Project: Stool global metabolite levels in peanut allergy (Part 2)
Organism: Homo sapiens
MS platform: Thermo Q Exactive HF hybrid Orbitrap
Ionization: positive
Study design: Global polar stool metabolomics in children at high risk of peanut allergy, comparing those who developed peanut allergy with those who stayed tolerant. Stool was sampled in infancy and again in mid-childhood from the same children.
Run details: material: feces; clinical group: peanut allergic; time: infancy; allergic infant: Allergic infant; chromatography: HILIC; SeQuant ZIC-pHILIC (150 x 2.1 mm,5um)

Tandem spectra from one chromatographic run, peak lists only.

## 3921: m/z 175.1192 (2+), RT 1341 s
mz	height
60.0565	0.332
70.0659	0.700
77.7673	0.028
112.0876	0.030
116.0709	0.260
130.0979	0.108
157.1097	0.028
158.0926	0.114
175.1191	1.000

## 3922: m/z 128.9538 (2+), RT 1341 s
mz	height
62.9825	0.203
63.5246	0.023
68.8330	0.024
68.8904	0.023
71.7716	0.024
71.7945	0.028
74.8131	0.029
74.8390	0.034
74.8942	0.026
78.0798	0.026
78.0923	0.023
78.0991	0.027
78.1273	0.038
78.1320	0.029
81.5864	0.023
81.6323	0.025
81.6816	0.022
85.3623	0.034
93.7185	0.024
107.8757	0.026
120.6590	0.023
128.9538	1.000

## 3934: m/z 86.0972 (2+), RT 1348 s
mz	height
69.0707	0.068
71.5831	0.006
71.7549	0.005
71.8438	0.005
74.8139	0.005
78.0269	0.006
78.0530	0.006
86.0971	1.000
103.2270	0.005

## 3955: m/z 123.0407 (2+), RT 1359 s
mz	height
54.1281	0.090
58.9358	0.086
60.4614	0.078
62.4380	0.073
64.4170	0.095
69.1716	0.076
72.1266	0.081
75.1419	0.080
75.1669	0.077
78.3594	0.083
78.4437	0.106
78.4979	0.073
78.6220	0.077
78.6301	0.077
80.0502	0.136
81.9681	0.084
82.0146	0.148
85.6332	0.082
96.2279	0.079
100.0249	1.000
103.6466	0.075
118.0356	0.299

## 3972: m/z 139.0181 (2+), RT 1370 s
mz	height
56.9657	1.000
69.1065	0.147
69.1391	0.150
70.6954	0.163
72.0151	0.188
72.0370	0.139
75.0626	0.134
75.0955	0.157
75.1073	0.201
75.1118	0.192
75.1306	0.180
75.1352	0.193
78.4076	0.146
78.4325	0.172
78.4371	0.212
78.4471	0.181
78.5827	0.144
81.9169	0.132
81.9572	0.194
89.7580	0.133
89.7763	0.146
94.0508	0.135

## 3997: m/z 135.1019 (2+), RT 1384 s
mz	height
69.1480	0.123
69.1520	0.146
70.6974	0.134
72.0500	0.172
73.0657	1.000
75.1511	0.166
75.1584	0.138
78.3904	0.136
78.4091	0.136
78.4515	0.165
78.4642	0.172
81.8972	0.139
81.9738	0.133
81.9792	0.143
81.9933	0.203
85.7455	0.182
86.3642	0.125
89.7766	0.123
94.1064	0.190
103.7524	0.145
103.8226	0.154
153.9885	0.175

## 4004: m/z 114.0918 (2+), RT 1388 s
mz	height
68.0504	0.012
69.0707	0.073
71.9743	0.012
71.9902	0.015
71.9962	0.014
72.0121	0.015
72.0422	0.011
75.0865	0.015
75.0927	0.013
75.1094	0.014
75.1623	0.014
78.3931	0.011
78.4513	0.014
78.4672	0.016
79.0548	0.076
81.9304	0.012
81.9353	0.011
96.0812	0.048
96.2217	0.015
97.0651	0.019
114.0917	1.000
121.7825	0.015

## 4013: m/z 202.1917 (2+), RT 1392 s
mz	height
58.0661	0.048
70.6963	0.052
71.7863	0.045
72.0187	0.047
72.0815	1.000
77.9447	0.061
78.1578	0.069
78.1757	0.052
81.9302	0.049
85.4220	0.047
86.0974	0.194
96.2276	0.044
103.4978	0.047
114.0918	0.728
121.7876	0.050
131.1181	0.257
142.9080	0.045
153.4004	0.100
157.1706	0.051
185.1652	0.591
202.1920	0.733
217.4113	0.047

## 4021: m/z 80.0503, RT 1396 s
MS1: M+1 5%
mz	height
53.0395	0.016
80.0503	1.000

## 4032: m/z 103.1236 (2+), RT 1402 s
mz	height
69.0706	0.082
86.0972	1.000

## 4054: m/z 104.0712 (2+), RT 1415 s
mz	height
54.1238	0.109
58.9333	0.137
69.1597	0.107
71.9526	0.107
72.0254	0.120
75.0571	0.114
75.1478	0.101
77.9378	0.137
78.3434	0.151
78.3773	0.106
78.4257	0.122
81.8601	0.122
85.7192	0.114
86.0608	0.177
86.3591	0.168
87.0447	0.401
87.1005	1.000
89.6363	0.109
94.0159	0.109
107.8703	0.117
107.8782	0.107
121.7770	0.136

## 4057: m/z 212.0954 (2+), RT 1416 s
mz	height
58.0661	0.054
72.0817	0.041
74.8535	0.005
78.1441	0.006
88.0764	0.014
90.0919	0.025
123.0115	0.032
168.0688	0.006
212.0954	1.000

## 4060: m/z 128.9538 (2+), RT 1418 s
mz	height
62.9826	0.179
63.8055	0.028
69.1104	0.030
69.1803	0.027
71.9880	0.033
72.0814	0.027
75.0802	0.026
75.1393	0.030
75.1577	0.027
78.4271	0.038
78.4444	0.034
78.4996	0.027
78.5043	0.026
81.8995	0.028
82.0309	0.029
85.8016	0.027
86.3685	0.026
94.1714	0.026
103.8706	0.027
121.7904	0.028
128.9536	1.000
131.9573	0.027

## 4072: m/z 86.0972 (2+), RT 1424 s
mz	height
68.9968	0.005
69.0339	0.007
69.0707	0.061
71.8783	0.006
71.9161	0.005
78.3353	0.006
81.7980	0.005
81.8036	0.005
86.0972	1.000

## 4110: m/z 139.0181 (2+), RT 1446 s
mz	height
54.1239	0.099
56.9657	1.000
63.1269	0.102
63.8443	0.121
77.8997	0.105
77.9396	0.135
78.5168	0.116
78.5668	0.120
82.2787	0.114
85.7884	0.120
89.8492	0.113
90.0234	0.112
94.1140	0.146
96.2221	0.233
107.8766	0.130
108.2352	0.119
121.7825	0.143
134.2352	0.093
153.8853	0.122
153.9012	0.100

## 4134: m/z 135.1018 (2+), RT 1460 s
mz	height
72.0823	0.200
72.1336	0.131
73.0656	1.000
75.1812	0.183
75.1862	0.134
77.9343	0.139
77.9390	0.151
78.4847	0.192
78.4898	0.166
78.5636	0.146
81.9920	0.137
82.0112	0.166
82.0169	0.168
85.7804	0.160
85.7864	0.185
85.8024	0.148
86.3546	0.138
94.1430	0.152
94.1498	0.187
98.7974	0.149
121.7754	0.138
153.9505	0.243

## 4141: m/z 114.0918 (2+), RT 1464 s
mz	height
68.0506	0.011
69.0116	0.011
69.0707	0.054
75.1511	0.010
75.1559	0.011
75.2177	0.014
75.2222	0.010
77.9356	0.011
78.4593	0.011
78.5254	0.011
78.5300	0.014
78.5406	0.010
79.0548	0.064
85.6948	0.010
85.7543	0.010
85.8236	0.011
85.8297	0.014
96.0814	0.051
96.2158	0.015
97.0657	0.012
114.0918	1.000
121.7722	0.014

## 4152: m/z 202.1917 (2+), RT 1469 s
mz	height
66.4308	0.064
69.1692	0.056
72.0816	0.811
75.1789	0.087
75.1835	0.078
75.2007	0.052
78.4815	0.060
78.4868	0.087
78.5394	0.059
82.0126	0.056
85.7872	0.064
86.0979	0.239
86.3596	0.052
89.8227	0.058
94.1498	0.058
96.2200	0.063
107.8711	0.064
114.0919	0.843
131.1191	0.244
159.0571	0.053
185.1649	0.584
202.1922	1.000

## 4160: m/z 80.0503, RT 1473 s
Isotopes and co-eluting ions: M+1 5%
mz	height
53.0395	0.015
80.0503	1.000

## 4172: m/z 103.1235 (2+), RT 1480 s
mz	height
69.0706	0.086
86.0971	1.000

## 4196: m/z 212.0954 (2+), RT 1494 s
mz	height
58.0660	0.051
59.0501	0.005
72.0816	0.042
88.0763	0.014
90.0920	0.024
123.0114	0.026
168.0693	0.006
212.0953	1.000

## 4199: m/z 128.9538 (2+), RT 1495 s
mz	height
56.0850	0.017
58.5299	0.017
59.0620	0.021
62.9826	0.221
64.4062	0.018
65.9249	0.016
68.6288	0.017
70.6870	0.015
72.0703	0.018
72.0888	0.021
74.9999	0.017
77.9333	0.024
78.6387	0.016
78.6450	0.015
78.6521	0.023
81.9945	0.023
82.2511	0.017
94.9483	0.015
107.8644	0.022
121.7717	0.019
128.9537	1.000
131.9354	0.015

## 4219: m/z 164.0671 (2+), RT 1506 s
mz	height
75.1889	0.043
82.0146	0.234
100.0249	1.000
118.0354	0.343
123.0410	0.041

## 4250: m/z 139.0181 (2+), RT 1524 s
mz	height
52.4993	0.101
56.9657	1.000
68.4853	0.105
69.0526	0.133
69.1759	0.127
70.9043	0.110
72.2001	0.111
72.2247	0.149
75.0509	0.129
75.1857	0.158
77.7764	0.106
77.9300	0.170
78.2690	0.119
78.3177	0.115
78.3426	0.139
78.3475	0.129
86.0012	0.133
107.8637	0.171
121.7661	0.152
131.9911	0.153
153.9415	0.138
153.9566	0.132

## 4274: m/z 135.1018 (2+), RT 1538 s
mz	height
50.1472	0.088
56.8070	0.115
58.9390	0.151
65.7111	0.104
73.0657	1.000
74.8662	0.119
74.8710	0.145
74.9095	0.150
77.9438	0.102
78.1009	0.103
78.1260	0.093
78.1553	0.134
78.1806	0.170
78.1855	0.140
78.2338	0.134
81.6811	0.154
85.4247	0.108
85.4532	0.127
89.5316	0.113
96.2264	0.114
114.2799	0.124
120.8387	0.129

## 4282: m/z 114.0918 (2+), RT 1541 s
mz	height
64.4103	0.010
68.0503	0.017
69.0707	0.060
72.0303	0.012
75.1853	0.012
75.1925	0.013
78.4026	0.013
78.4231	0.011
78.4276	0.011
78.4820	0.013
78.5003	0.014
79.0548	0.073
81.9392	0.011
81.9482	0.011
82.0170	0.014
85.7998	0.010
94.0721	0.013
96.0811	0.036
103.7360	0.011
107.8669	0.015
114.0918	1.000
131.9139	0.011

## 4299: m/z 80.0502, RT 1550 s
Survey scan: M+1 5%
mz	height
53.0395	0.013
80.0502	1.000

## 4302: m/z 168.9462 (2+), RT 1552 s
mz	height
128.9537	1.000
152.0704	0.090

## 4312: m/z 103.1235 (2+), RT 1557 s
mz	height
69.0707	0.084
86.0972	1.000

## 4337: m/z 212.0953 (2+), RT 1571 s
mz	height
58.0660	0.054
59.0501	0.007
72.0816	0.033
72.1451	0.005
85.8033	0.005
88.0763	0.013
90.0920	0.023
123.0115	0.034
153.9840	0.006
168.0700	0.005
212.0954	1.000

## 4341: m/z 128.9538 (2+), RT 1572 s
mz	height
61.9748	0.020
62.9826	0.233
128.9538	1.000

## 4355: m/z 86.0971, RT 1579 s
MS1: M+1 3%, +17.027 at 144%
mz	height
69.0707	0.055
72.1047	0.005
86.0971	1.000

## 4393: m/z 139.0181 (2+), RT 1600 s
mz	height
52.8135	0.125
54.1245	0.165
56.9657	1.000
66.3620	0.144
69.0709	0.147
69.1330	0.225
69.4719	0.114
70.6926	0.133
72.0410	0.153
75.0981	0.233
78.3992	0.182
78.4922	0.198
81.9117	0.147
81.9669	0.150
85.5276	0.150
85.7069	0.146
85.7369	0.199
86.3575	0.155
89.8764	0.141
104.0016	0.136
108.2451	0.124
153.9385	0.155

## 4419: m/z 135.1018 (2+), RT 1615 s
mz	height
71.9799	0.235
72.0030	0.139
72.1092	0.149
73.0655	1.000
75.0284	0.150
75.0719	0.135
75.0762	0.169
75.1921	0.153
78.0539	0.146
78.3720	0.160
78.4956	0.221
78.5118	0.167
78.5188	0.148
85.6603	0.154
85.7960	0.163
89.6858	0.146
89.8430	0.179
89.8588	0.139
90.8935	0.148
107.8610	0.154
115.0498	0.161
143.6856	0.134

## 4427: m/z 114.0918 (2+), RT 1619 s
mz	height
55.0553	0.011
67.0552	0.013
69.0707	0.054
69.1345	0.013
71.9732	0.012
71.9775	0.017
72.0439	0.015
72.0709	0.013
75.0975	0.012
78.4249	0.013
78.4396	0.013
78.4461	0.011
78.4727	0.012
78.4773	0.016
79.0551	0.070
86.3504	0.011
93.9717	0.011
96.0814	0.051
96.2121	0.014
97.0655	0.012
114.0918	1.000
121.7689	0.011

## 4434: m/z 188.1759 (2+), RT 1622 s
mz	height
72.0816	1.000
100.0762	0.604
117.1027	0.181
171.1494	0.467
188.1757	0.610

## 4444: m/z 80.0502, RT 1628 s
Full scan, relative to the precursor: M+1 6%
mz	height
53.0395	0.014
80.0502	1.000

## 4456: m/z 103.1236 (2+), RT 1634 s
mz	height
69.0707	0.079
86.0971	1.000

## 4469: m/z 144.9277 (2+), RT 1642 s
mz	height
54.1236	0.066
58.9329	0.046
62.9299	0.558
70.6900	0.045
71.9187	0.058
77.9369	0.074
78.2777	0.051
78.3027	0.056
78.3554	0.056
78.4354	0.049
78.4398	0.050
85.5893	0.047
85.7286	0.065
96.0093	0.046
98.9488	0.049
107.8752	0.054
108.9142	0.050
121.9666	1.000
131.8659	0.057
144.9274	0.671
153.8097	0.067
153.8332	0.045

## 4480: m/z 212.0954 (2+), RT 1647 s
mz	height
58.0661	0.048
59.0500	0.012
72.0817	0.038
85.4149	0.005
88.0765	0.012
90.0921	0.027
123.0115	0.026
168.0687	0.011
212.0953	1.000

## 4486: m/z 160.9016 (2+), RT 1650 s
mz	height
58.9269	0.017
69.0112	0.011
69.1917	0.013
72.0338	0.012
72.0689	0.014
75.1769	0.015
77.9311	0.018
78.4254	0.012
78.4717	0.013
78.5622	0.016
81.9197	0.016
82.0130	0.014
85.7809	0.019
85.7861	0.014
89.8199	0.013
96.2098	0.014
107.8638	0.014
121.7634	0.013
130.6485	0.011
153.8079	0.017
153.8381	0.014
160.9016	1.000

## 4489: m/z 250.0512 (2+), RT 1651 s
mz	height
54.1217	0.038
58.9308	0.025
74.3870	0.026
74.3937	0.025
74.4324	0.031
77.6119	0.026
77.6525	0.030
77.7625	0.030
77.7768	0.027
77.7828	0.035
77.9347	0.035
77.9403	0.026
86.3543	0.034
96.2173	0.028
107.8718	0.028
114.8852	0.026
132.1688	0.032
160.9671	0.489
177.9154	0.025
182.1311	0.029
184.4645	0.027
250.0511	1.000

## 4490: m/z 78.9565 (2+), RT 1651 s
mz	height
63.9990	0.118
66.0299	0.144
66.0865	0.167
68.7138	0.114
68.7312	0.123
68.8131	0.126
68.8193	0.123
68.8588	0.163
68.8791	0.127
71.6907	0.131
71.7559	0.161
71.7603	0.118
74.7665	0.136
74.8364	0.121
74.8445	0.144
78.9564	1.000
81.5666	0.121
81.5915	0.122
85.2615	0.121
85.3444	0.116
85.4087	0.119
99.7544	0.112

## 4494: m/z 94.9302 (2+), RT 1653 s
mz	height
58.9279	0.012
64.4068	0.014
71.4602	0.011
74.5313	0.013
74.6019	0.011
77.7751	0.014
77.7801	0.016
77.8048	0.016
77.8206	0.014
77.8623	0.014
77.8806	0.016
77.9315	0.016
81.2990	0.017
81.3427	0.012
81.4459	0.012
85.0519	0.012
85.0613	0.012
85.0686	0.012
85.0815	0.015
89.0518	0.012
94.9302	1.000
107.8637	0.015

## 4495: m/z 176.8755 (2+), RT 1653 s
mz	height
54.1180	0.006
55.3930	0.005
68.4738	0.005
71.8813	0.007
77.8342	0.007
78.2656	0.009
78.2962	0.006
81.7792	0.006
86.3500	0.006
89.5282	0.006
89.5765	0.008
107.8659	0.007
122.2047	0.005
131.5178	0.008
149.0234	0.007
153.4092	0.008
159.0430	0.007
176.8755	1.000
184.4590	0.007
196.9143	0.007

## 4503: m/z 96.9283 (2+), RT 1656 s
mz	height
63.8396	0.063
64.4117	0.087
69.1794	0.060
69.2175	0.071
69.2219	0.060
72.0824	0.095
72.0940	0.095
72.0980	0.069
75.1924	0.097
75.1967	0.105
75.2407	0.085
77.9371	0.058
78.4861	0.075
78.4994	0.102
78.5041	0.099
78.6119	0.069
82.0194	0.065
82.0300	0.065
86.3594	0.061
94.1649	0.061
96.9283	1.000
107.8742	0.074

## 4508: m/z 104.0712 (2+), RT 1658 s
mz	height
58.0662	0.438
74.5871	0.323
74.6104	0.276
74.6147	0.352
74.6507	0.288
77.7862	0.288
77.8407	0.456
77.8511	0.341
77.8644	0.355
77.8943	0.419
77.9320	0.326
77.9366	0.466
81.3897	0.342
85.1369	0.394
85.1801	0.296
86.0608	0.365
87.0450	0.494
87.1007	1.000
89.1430	0.376
104.0706	0.299
107.8657	0.301
121.7737	0.291

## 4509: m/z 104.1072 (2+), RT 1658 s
mz	height
58.0661	0.350
70.6934	0.392
71.1399	0.377
74.3155	0.366
77.3644	0.303
77.3881	0.337
77.4672	0.400
77.5584	0.310
81.0469	0.308
84.6878	0.327
84.8004	0.340
86.0612	0.295
86.0972	0.358
87.0447	0.396
87.1005	1.000
88.6073	0.343
88.7620	0.306
92.9329	0.317
93.0430	0.307
104.1082	0.310
107.8724	0.425
121.7806	0.352

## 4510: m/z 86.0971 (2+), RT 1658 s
mz	height
58.0662	0.011
59.3356	0.010
68.2441	0.012
69.0708	0.057
74.2282	0.012
74.2668	0.010
74.2930	0.011
74.3512	0.011
77.3847	0.010
77.4148	0.013
77.4557	0.012
77.4806	0.009
77.4887	0.018
77.5413	0.011
77.5577	0.017
77.6130	0.009
77.6184	0.012
77.9373	0.016
81.0111	0.012
81.0998	0.011
81.1063	0.010
86.0972	1.000

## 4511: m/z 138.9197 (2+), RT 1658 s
mz	height
56.9657	0.514
68.9364	0.174
71.7825	0.158
74.7835	0.152
74.9029	0.178
74.9145	0.153
74.9248	0.139
77.9359	0.143
78.0913	0.192
78.1543	0.143
78.1685	0.149
78.1971	0.288
81.7222	0.156
81.7447	0.165
85.5007	0.150
89.4925	0.229
94.9302	1.000
96.2179	0.218
107.8681	0.148
108.8149	0.156
114.5728	0.181
153.0468	0.154

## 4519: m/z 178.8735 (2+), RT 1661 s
mz	height
54.1243	0.009
69.4527	0.007
75.1327	0.009
75.2327	0.011
78.5108	0.008
78.5606	0.010
79.0349	0.010
96.2236	0.010
115.5167	0.011
154.0731	0.014
159.0588	0.011
178.8736	1.000
184.4774	0.012

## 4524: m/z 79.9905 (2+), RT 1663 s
mz	height
53.0395	1.000

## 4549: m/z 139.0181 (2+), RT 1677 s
mz	height
56.9657	1.000
64.4117	0.261
69.0022	0.286
71.8368	0.355
71.9011	0.297
71.9080	0.410
71.9123	0.300
75.0010	0.358
75.0190	0.299
78.1899	0.255
78.2982	0.355
78.3278	0.372
81.8174	0.299
81.8224	0.347
85.5119	0.283
85.5518	0.301
85.5797	0.422
89.6066	0.261
93.9262	0.321
94.9304	0.311
98.5309	0.330
153.7463	0.314

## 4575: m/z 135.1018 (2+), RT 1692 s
mz	height
71.6710	0.124
71.6755	0.139
71.7376	0.158
71.7856	0.138
72.6447	0.111
73.0657	1.000
74.7555	0.135
74.7753	0.112
74.8038	0.118
74.8215	0.143
74.9558	0.146
77.9377	0.162
78.0758	0.124
78.1131	0.128
78.1295	0.122
78.1632	0.126
78.1956	0.112
85.5213	0.122
96.2182	0.129
107.8737	0.158
131.7605	0.137
153.6883	0.143

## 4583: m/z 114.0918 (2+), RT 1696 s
mz	height
54.1235	0.011
69.0707	0.051
71.2916	0.011
74.1829	0.011
74.4513	0.012
74.4862	0.012
77.7228	0.016
77.7600	0.012
77.7882	0.014
77.8213	0.010
77.8353	0.011
77.9395	0.013
79.0550	0.083
81.1341	0.011
81.2150	0.013
81.2207	0.011
86.3580	0.016
88.9452	0.012
96.0813	0.049
97.9331	0.011
114.0918	1.000
121.7824	0.011

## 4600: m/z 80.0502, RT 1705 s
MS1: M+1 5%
mz	height
53.0395	0.014
80.0502	1.000

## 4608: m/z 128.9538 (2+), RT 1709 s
mz	height
58.9265	0.032
62.9824	0.193
63.2175	0.030
63.2221	0.021
65.2991	0.025
69.0159	0.024
71.8773	0.029
77.9320	0.028
78.2841	0.025
78.3107	0.032
78.3444	0.026
78.5303	0.030
78.5596	0.027
94.0845	0.030
121.7682	0.041
128.9537	1.000
149.5763	0.031

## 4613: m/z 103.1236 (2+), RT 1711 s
mz	height
69.0708	0.066
86.0971	1.000

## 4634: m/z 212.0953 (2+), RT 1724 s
mz	height
58.0661	0.047
59.0499	0.011
72.0817	0.037
88.0763	0.016
90.0921	0.028
123.0116	0.031
168.0694	0.012
212.0952	1.000

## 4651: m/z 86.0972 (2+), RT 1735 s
mz	height
69.0707	0.048
71.9966	0.005
86.0971	1.000

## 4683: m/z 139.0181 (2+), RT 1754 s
mz	height
56.9656	1.000
66.3018	0.123
69.0542	0.133
69.1696	0.129
71.9562	0.128
71.9650	0.113
72.0835	0.117
75.0508	0.118
75.0775	0.113
75.0972	0.113
75.1811	0.128
75.1858	0.124
78.3428	0.110
78.3479	0.137
78.3537	0.115
78.4267	0.117
81.9475	0.130
85.7909	0.111
86.3612	0.128
96.2236	0.153
135.2878	0.115
153.8393	0.109

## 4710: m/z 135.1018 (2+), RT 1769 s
mz	height
54.1225	0.129
71.9959	0.173
72.0578	0.118
72.1520	0.121
72.1633	0.123
73.0657	1.000
75.0439	0.118
75.1568	0.130
77.9371	0.113
78.3644	0.129
78.3898	0.130
78.4281	0.161
78.4329	0.130
78.4552	0.161
78.5954	0.120
81.9107	0.138
85.6741	0.158
89.7042	0.132
89.7906	0.118
94.1178	0.115
96.2220	0.116
153.7641	0.148

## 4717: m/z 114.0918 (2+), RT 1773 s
mz	height
52.0682	0.010
58.9308	0.010
59.4758	0.009
64.5149	0.010
68.0504	0.013
68.3450	0.009
69.0707	0.060
74.4077	0.012
77.9373	0.011
79.0551	0.078
81.4172	0.011
84.9191	0.013
86.3570	0.014
93.5914	0.011
96.0814	0.044
97.0655	0.022
114.0918	1.000
132.0653	0.012
134.0064	0.011

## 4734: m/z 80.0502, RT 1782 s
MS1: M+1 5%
mz	height
53.0395	0.016
80.0502	1.000

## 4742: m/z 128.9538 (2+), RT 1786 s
mz	height
58.9283	0.019
61.9746	0.021
62.9826	0.271
64.4072	0.020
66.4508	0.019
69.1856	0.017
72.0965	0.030
75.1503	0.023
75.2000	0.025
78.4272	0.024
78.4552	0.025
78.4896	0.019
78.5091	0.023
81.9225	0.023
109.3948	0.017
128.9537	1.000
131.9093	0.028

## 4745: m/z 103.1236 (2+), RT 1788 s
mz	height
69.0707	0.074
86.0971	1.000
